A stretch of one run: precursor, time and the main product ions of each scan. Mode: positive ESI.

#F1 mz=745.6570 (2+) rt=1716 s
# top, over 70%
384.3256
# high, 30 to 70%
105.0697 386.3416 387.3447 401.3530
# mid, 10 to 30%
131.0856 355.2996 385.3287 402.3558 665.5987
# low, up to 10%
60.0808 117.0697 403.3679 404.3701

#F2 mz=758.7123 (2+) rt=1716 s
# top, over 70%
74.0963
# high, 30 to 70%
384.3252 414.3727
# mid, 10 to 30%
58.0653 105.0697 386.3407 401.3517
# low, up to 10%
117.0698 131.0853 355.2973 412.3549 431.3978 665.5933 695.6414

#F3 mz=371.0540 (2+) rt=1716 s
# top, over 70%
195.0359
# high, 30 to 70%
116.9679
# mid, 10 to 30%
101.0596 111.0440 129.0545 147.0649
# low, up to 10%
57.0699 71.0855 159.0149 184.8556 268.9493 310.9965 325.3279 329.0068

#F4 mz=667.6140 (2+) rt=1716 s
# top, over 70%
105.0698 386.3412
# high, 30 to 70%
100.1120 383.3928 384.3259 649.6520
# mid, 10 to 30%
101.1155 117.0695 131.0854 381.3827 382.3863 384.4013 385.4046
# low, up to 10%
367.3749

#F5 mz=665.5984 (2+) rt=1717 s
# top, over 70%
100.1120 381.3833 383.3993
# high, 30 to 70%
647.6442
# mid, 10 to 30%
117.1385 364.3561 366.3721
# low, up to 10%
83.0856 384.3258

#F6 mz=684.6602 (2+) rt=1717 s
# top, over 70%
384.3257 385.3288
# high, 30 to 70%
105.0698 382.3867 383.3902 648.6384
# mid, 10 to 30%
100.1119 101.1152 117.0695 131.0858 355.2986 386.3417 401.3533 402.3563

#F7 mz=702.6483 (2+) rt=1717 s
# top, over 70%
384.3256 385.3289
# high, 30 to 70%
105.0698 401.3521 402.3555
# mid, 10 to 30%
117.0698 131.0854 355.2986 356.3026 358.3100 666.5996
# low, up to 10%
122.0963 132.0887 145.1011

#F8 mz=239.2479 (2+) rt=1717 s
# top, over 70%
239.2477
# low, up to 10%
89.0596 116.9680 117.9711 121.0860 125.3196 130.1586 133.0859 155.4025 157.1699 190.0199 196.0397 197.0417 211.9220

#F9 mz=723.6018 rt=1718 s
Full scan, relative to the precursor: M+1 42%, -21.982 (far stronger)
# top, over 70%
723.5992
# low, up to 10%
59.0492 59.0605 64.9672 122.0676 263.1431 483.1119 576.4262 679.1796

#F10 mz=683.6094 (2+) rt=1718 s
# top, over 70%
382.3864 384.3253 647.6346
# high, 30 to 70%
100.1119 105.0697 381.3831 383.3896 401.3518
# mid, 10 to 30%
101.1153 117.0697 131.0854 355.2977 365.3603 366.3636

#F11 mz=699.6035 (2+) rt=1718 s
# top, over 70%
105.0698 384.3258
# high, 30 to 70%
382.3095 399.3360 401.3509
# mid, 10 to 30%
117.0699 122.0963 131.0856 145.1008 355.2991 400.3163 400.3615 417.3451 663.5784

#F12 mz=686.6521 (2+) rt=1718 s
# top, over 70%
105.0698 386.3412 387.3444
# high, 30 to 70%
384.3254 385.3290
# mid, 10 to 30%
106.0731 117.0699 122.0964 131.0854 401.3517 402.3559 403.3680 404.3706
# low, up to 10%
145.1009

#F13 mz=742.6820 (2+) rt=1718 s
# top, over 70%
58.0653 384.3239 386.3412
# high, 30 to 70%
105.0698
# mid, 10 to 30%
74.0964 131.0854 401.3515 403.3655
# low, up to 10%
59.0604 117.0700 122.0964 189.0691 355.2957 667.6154

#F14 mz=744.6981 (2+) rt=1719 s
# top, over 70%
386.3412
# high, 30 to 70%
105.0698 384.3255 401.3519 403.3675
# mid, 10 to 30%
60.0809 131.0854 355.2984
# low, up to 10%
59.0605 60.0557 117.0700 122.0961 399.3343 667.6121

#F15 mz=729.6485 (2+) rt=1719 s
# top, over 70%
384.3253 412.3569
# high, 30 to 70%
105.0697 131.0854 386.3414 401.3518 429.3830
# mid, 10 to 30%
117.0696 122.0963 145.1011 355.2999 383.3300 385.3292 403.3681

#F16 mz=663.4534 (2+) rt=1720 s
# top, over 70%
495.2651
# high, 30 to 70%
381.3834 439.2035 551.3276
# mid, 10 to 30%
100.1118 364.3560 383.1415 607.3899 645.6295
# low, up to 10%
57.0700 117.1384 311.4641 383.3997 591.2730

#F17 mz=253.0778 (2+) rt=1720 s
# top, over 70%
108.9264
# high, 30 to 70%
168.9839
# mid, 10 to 30%
126.9370 132.9628
# low, up to 10%
90.9158 150.9735 193.0211 211.0303

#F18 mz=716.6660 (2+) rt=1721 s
# top, over 70%
386.3412
# high, 30 to 70%
105.0698 384.3257
# mid, 10 to 30%
355.2990 358.3091 401.3524 403.3679
# low, up to 10%
117.0697 122.0963 131.0855 145.1008 372.3247 387.3429 667.6084

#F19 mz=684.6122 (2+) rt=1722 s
# top, over 70%
384.3250 385.3287
# high, 30 to 70%
105.0698 131.0855 382.3868 383.3891 648.6376
# mid, 10 to 30%
100.1121 117.0698 355.2981 381.3837 386.3391 401.3528 402.3552

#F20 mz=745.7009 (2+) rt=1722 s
# top, over 70%
384.3253
# high, 30 to 70%
105.0698 385.3285 386.3407 387.3441 401.3519
# mid, 10 to 30%
60.0811 117.0697 131.0853 355.2986 402.3555 404.3714 665.5930
# low, up to 10%
403.3663

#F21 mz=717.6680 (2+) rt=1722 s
# top, over 70%
105.0698 384.3253
# high, 30 to 70%
387.3443 401.3519 417.3459
# mid, 10 to 30%
117.0695 122.0965 131.0854 355.2994 372.3248 382.3099 385.3286 386.3418 399.3342

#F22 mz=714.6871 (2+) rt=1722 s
# top, over 70%
386.3409
# high, 30 to 70%
105.0697
# mid, 10 to 30%
384.3257 385.3289 403.3671 414.3724 415.3764
# low, up to 10%
58.0652 106.0732 117.0696 122.0963 131.0854 387.3441 401.3528

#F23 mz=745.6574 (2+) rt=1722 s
# top, over 70%
384.3254
# high, 30 to 70%
105.0697 386.3411 387.3443 401.3521
# mid, 10 to 30%
60.0808 117.0696 131.0856 355.2987 385.3289 402.3542 665.5979
# low, up to 10%
145.1009 403.3670

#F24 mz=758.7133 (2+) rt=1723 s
# top, over 70%
74.0963
# high, 30 to 70%
384.3251 414.3715
# mid, 10 to 30%
58.0653 105.0699 401.3514
# low, up to 10%
117.0696 122.0960 131.0850 340.2085 355.3002 386.3409 431.3969 665.5927

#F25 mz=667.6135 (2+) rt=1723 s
# top, over 70%
105.0698 386.3411
# high, 30 to 70%
100.1119 383.3934 384.3257 384.4008 649.6499
# mid, 10 to 30%
101.1153 117.0696 117.1383 131.0854 381.3830 382.3864 385.4049

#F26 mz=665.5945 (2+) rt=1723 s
# top, over 70%
100.1119 381.3832 383.3989
# high, 30 to 70%
647.6434
# mid, 10 to 30%
117.1385 364.3567 366.3726
# low, up to 10%
55.0544 83.0855 95.0854 105.0699 384.3251

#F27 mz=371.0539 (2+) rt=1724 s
# top, over 70%
195.0359
# high, 30 to 70%
116.9678
# mid, 10 to 30%
101.0596 111.0440 129.0545 147.0651
# low, up to 10%
57.0700 71.0855 118.9839 184.8564 268.9499 310.9971 325.3290 329.0070

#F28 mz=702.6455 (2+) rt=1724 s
# top, over 70%
384.3253 385.3287
# high, 30 to 70%
105.0697 401.3519 402.3555
# mid, 10 to 30%
117.0698 131.0853 355.2986 356.3026 358.3090 666.6016
# low, up to 10%
132.0888 145.1008 368.3004

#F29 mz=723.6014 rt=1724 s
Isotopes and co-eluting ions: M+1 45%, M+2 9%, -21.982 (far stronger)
# top, over 70%
723.5995
# low, up to 10%
56.8984 59.0492 59.0605 109.8453 267.0908 546.5864 607.3976 684.4282

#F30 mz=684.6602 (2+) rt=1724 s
# top, over 70%
384.3258 385.3287
# high, 30 to 70%
105.0698 117.0698 131.0853 382.3873 383.3914 402.3553 648.6380
# mid, 10 to 30%
100.1121 355.2963 356.3034 386.3409 401.3512

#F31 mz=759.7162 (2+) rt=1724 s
# top, over 70%
59.0606 74.0964
# mid, 10 to 30%
105.0696 384.3251 385.3302 401.3534 402.3554 415.3734
# low, up to 10%
75.0998 97.0757 119.1741 377.1849 387.3410 414.3728

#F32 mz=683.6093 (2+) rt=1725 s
# top, over 70%
382.3863 384.3253 647.6343
# high, 30 to 70%
100.1119 105.0698 381.3832 383.3901 401.3521
# mid, 10 to 30%
101.1153 117.0697 131.0853 355.2993 365.3592 366.3633

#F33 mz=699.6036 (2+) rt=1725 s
# top, over 70%
105.0698 384.3255
# high, 30 to 70%
131.0854 382.3111 401.3531
# mid, 10 to 30%
105.0004 117.0698 122.0963 355.2981 399.3350 400.3176 400.3651 417.3434 663.5865

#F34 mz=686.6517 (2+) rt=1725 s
# top, over 70%
105.0697 386.3409 387.3442
# high, 30 to 70%
384.3254 385.3288
# mid, 10 to 30%
106.0730 117.0696 122.0961 131.0853 401.3521 402.3553 403.3683 404.3712
# low, up to 10%
356.3018

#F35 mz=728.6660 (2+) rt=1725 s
# top, over 70%
384.3256
# high, 30 to 70%
105.0697 386.3419 401.3515
# mid, 10 to 30%
117.0697 131.0856 355.2985
# low, up to 10%
122.0961 145.1008 367.2989 382.3900 387.3445 647.6376 665.5930

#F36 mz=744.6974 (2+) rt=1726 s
# top, over 70%
384.3253 386.3413
# high, 30 to 70%
105.0697 401.3519
# mid, 10 to 30%
59.0606 60.0809 117.0699 131.0854 355.2998 403.3675
# low, up to 10%
60.0558 122.0963 399.3358 667.6133

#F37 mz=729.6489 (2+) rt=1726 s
# top, over 70%
384.3255 412.3570
# high, 30 to 70%
105.0698 131.0854 386.3413 401.3522 429.3836
# mid, 10 to 30%
117.0697 145.1011 355.2985 385.3278
# low, up to 10%
122.0962 383.3298 402.3544

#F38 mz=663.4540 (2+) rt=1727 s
# top, over 70%
495.2654
# high, 30 to 70%
100.1119 381.3835 439.2025 551.3267
# mid, 10 to 30%
364.3555 383.1426 607.3891 645.6285
# low, up to 10%
57.0700 117.1384 327.0800 612.5063 687.9816

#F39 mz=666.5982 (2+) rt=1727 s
# top, over 70%
100.1119 382.3865 384.4020 648.6470
# high, 30 to 70%
381.3834 383.3990
# mid, 10 to 30%
101.1153 117.1385 364.3554 365.3596 366.3720 367.3756
# low, up to 10%
83.0855 385.3275

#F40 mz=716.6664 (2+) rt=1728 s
# top, over 70%
384.3257 386.3411
# high, 30 to 70%
105.0698 401.3516
# mid, 10 to 30%
117.0699 131.0857 355.2998 358.3094 403.3688
# low, up to 10%
122.0962 145.1010 387.3442 388.3452 667.6078

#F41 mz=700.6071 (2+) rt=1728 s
# top, over 70%
105.0699 384.3254 385.3287 386.3416
# high, 30 to 70%
401.3585
# mid, 10 to 30%
117.0697 122.0963 131.0854 143.0160 355.2971 382.3085 383.3140 402.3533 664.5873

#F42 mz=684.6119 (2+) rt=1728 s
# top, over 70%
384.3251 385.3290
# high, 30 to 70%
105.0698 131.0854 383.3893 402.3560 648.6378
# mid, 10 to 30%
100.1122 117.0699 355.2993 382.3859 384.3911 386.3429 401.3519

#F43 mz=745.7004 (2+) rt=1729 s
# top, over 70%
384.3258
# high, 30 to 70%
105.0700 385.3290 386.3413 387.3441 401.3527
# mid, 10 to 30%
60.0809 117.0697 131.0854 355.2997 402.3555 665.5980
# low, up to 10%
403.3661 404.3711

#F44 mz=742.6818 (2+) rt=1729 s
# top, over 70%
58.0653 386.3417
# high, 30 to 70%
105.0697 384.3265
# mid, 10 to 30%
74.0964 355.2984 401.3506 403.3675
# low, up to 10%
131.0849 165.3846 354.8620 381.3811 414.3631 655.1643

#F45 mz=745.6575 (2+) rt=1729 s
# top, over 70%
384.3253
# high, 30 to 70%
105.0698 385.3296 386.3411 387.3447 401.3524
# mid, 10 to 30%
117.0699 131.0855 355.2976 402.3540 403.3687 665.5976
# low, up to 10%
60.0808 404.3701

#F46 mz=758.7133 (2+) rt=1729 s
# top, over 70%
74.0964
# high, 30 to 70%
105.0698 384.3259 414.3738
# mid, 10 to 30%
58.0653 131.0856 355.2983 401.3516
# low, up to 10%
108.2902 117.0696 367.2962 386.3408 431.3991 484.3708

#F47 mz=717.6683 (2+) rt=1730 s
# top, over 70%
105.0697 384.3252
# high, 30 to 70%
372.3254 387.3446 401.3522
# mid, 10 to 30%
117.0699 122.0963 131.0854 382.3081 385.3291 386.3417 399.3358 400.3205 417.3466

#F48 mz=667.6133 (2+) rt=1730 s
# top, over 70%
105.0698 386.3413
# high, 30 to 70%
100.1120 382.3866 384.3260 649.6498
# mid, 10 to 30%
101.1153 117.0698 131.0854 381.3833 383.3925 384.4005 385.4054
# low, up to 10%
122.0962

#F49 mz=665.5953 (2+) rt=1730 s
# top, over 70%
100.1120 381.3836 383.3990
# high, 30 to 70%
647.6443
# mid, 10 to 30%
117.1385 364.3564 366.3727
# low, up to 10%
83.0853 384.3274

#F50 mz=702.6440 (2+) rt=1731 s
# top, over 70%
384.3256 385.3290
# high, 30 to 70%
105.0699 401.3523 402.3552
# mid, 10 to 30%
117.0697 131.0854 355.2998 356.3027 358.3098 666.6016
# low, up to 10%
106.0730 132.0888 145.1007

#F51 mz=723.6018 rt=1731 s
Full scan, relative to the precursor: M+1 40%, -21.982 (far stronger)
# top, over 70%
723.5989
# low, up to 10%
59.0492 59.0605 60.0810 71.0759 267.9110 346.7774 356.1449 495.2700 508.7209 539.1484

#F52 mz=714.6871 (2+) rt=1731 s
# top, over 70%
105.0698 386.3411
# high, 30 to 70%
414.3728 415.3767
# mid, 10 to 30%
122.0960 131.0855 384.3249 385.3294 403.3680
# low, up to 10%
58.0653 106.0731 117.0695 401.3533 402.3566

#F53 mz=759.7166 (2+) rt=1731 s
# top, over 70%
59.0605 74.0964
# mid, 10 to 30%
105.0698 384.3263 385.3288 401.3528 402.3555 414.3712 415.3759
# low, up to 10%
58.0651 75.0994 97.0760 117.0697 131.0858

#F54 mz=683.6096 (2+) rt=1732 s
# top, over 70%
384.3256 647.6351
# high, 30 to 70%
100.1120 381.3838 382.3865 383.3900 401.3522
# mid, 10 to 30%
101.1153 105.0698 117.0697 131.0856 355.2989 365.3607 366.3630

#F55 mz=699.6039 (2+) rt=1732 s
# top, over 70%
105.0698 384.3258
# high, 30 to 70%
382.3108 401.3518
# mid, 10 to 30%
117.0698 122.0965 131.0856 145.1013 355.3001 399.3374 400.3177 400.3645 417.3430 663.5854

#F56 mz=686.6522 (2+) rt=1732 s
# top, over 70%
386.3411 387.3445
# high, 30 to 70%
105.0698 384.3256 385.3289
# mid, 10 to 30%
106.0731 131.0853 401.3517 402.3556 403.3686 404.3704
# low, up to 10%
117.0696 122.0964 356.3020

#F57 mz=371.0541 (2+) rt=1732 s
# top, over 70%
195.0359
# high, 30 to 70%
116.9679
# mid, 10 to 30%
101.0598 111.0439 129.0546 147.0648
# low, up to 10%
57.0700 71.0855 91.0573 118.9834 184.8556 268.9495 310.9963 329.0064

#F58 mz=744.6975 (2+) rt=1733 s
# top, over 70%
384.3255 386.3408
# high, 30 to 70%
105.0697 401.3519
# mid, 10 to 30%
59.0605 60.0809 131.0854 355.2983 403.3685
# low, up to 10%
60.0557 117.0700 122.0962 382.3082 667.6104

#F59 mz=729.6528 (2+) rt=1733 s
# top, over 70%
384.3256
# high, 30 to 70%
105.0698 131.0852 386.3410 401.3522 412.3573
# mid, 10 to 30%
117.0695 145.1011 355.2978 383.3314 385.3275 402.3541 429.3835 693.6306

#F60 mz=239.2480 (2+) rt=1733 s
# top, over 70%
239.2477
# mid, 10 to 30%
157.1698
# low, up to 10%
60.2201 89.0595 116.9678 117.9711 130.1592 133.0860 167.8447 196.0401 197.0415

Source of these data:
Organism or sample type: Homo sapiens
Instrument: Thermo Q Exactive Orbitrap
This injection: material: lung cancer cells; treatment: 13C3 serine tracer; strain: A549; time: 24 hours; genotype: wild type; method: reversed phase C30, positive mode
Title: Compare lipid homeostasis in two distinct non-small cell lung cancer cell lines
